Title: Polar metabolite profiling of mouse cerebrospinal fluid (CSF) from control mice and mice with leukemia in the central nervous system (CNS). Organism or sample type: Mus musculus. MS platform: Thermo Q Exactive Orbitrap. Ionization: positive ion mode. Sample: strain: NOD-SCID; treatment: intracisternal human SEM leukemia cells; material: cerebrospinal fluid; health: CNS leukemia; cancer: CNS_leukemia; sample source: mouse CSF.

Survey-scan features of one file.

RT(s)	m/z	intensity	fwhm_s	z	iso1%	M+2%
411	294.117	5.5e5	32	-	-	-
411	308.133	4.6e5	43	-	-	-
411	142.134	3.2e5	40	-	-	-
411	279.058	2.7e5	27	-	-	-
411	401.118	1.7e5	14	-	-	-
413	186.123	6.0e5	49	-	-	-
413	118.050	2.8e5	38	-	-	-
413	166.051	2.7e5	17	-	-	-
413	267.154	2.2e5	40	-	-	-
413	234.144	1.5e5	10	-	-	-
414	177.102	1.6e6	13	-	-	-
414	407.184	9.6e5	14	1	22	-
414	284.196	8.2e5	33	-	-	-
414	235.128	4.7e5	40	-	-	-
414	196.108	4.2e5	41	-	-	-
414	236.112	4.1e5	90	-	-	-
414	440.942	3.9e5	48	-	-	-
414	204.116	2.6e5	14	-	-	-
414	185.100	2.0e5	8	-	-	-
414	211.107	1.6e5	16	-	-	-
416	130.086	2.6e6	21	-	-	-
416	271.139	1.2e6	19	-	-	-
416	129.102	8.4e5	24	-	-	-
416	194.117	6.4e5	644	-	-	-
416	241.099	4.5e5	6	-	-	-
416	428.274	4.3e5	38	-	-	-
416	280.150	3.5e5	18	-	-	-
416	166.051	2.9e5	10	-	-	-
416	210.097	2.3e5	45	-	-	-
416	118.122	2.0e5	14	-	-	-
416	222.088	1.9e5	24	-	-	-
419	240.109	5.9e5	21	-	-	-
419	168.113	2.0e5	14	-	-	-
421	431.383	3.4e5	40	-	-	-
421	235.092	3.0e5	19	-	-	-
421	396.085	2.8e5	10	-	-	-
421	278.123	2.2e5	40	-	-	-
421	295.092	2.0e5	21	-	-	-
422	159.113	4.5e5	24	-	-	-
422	252.134	3.2e5	18	-	-	-
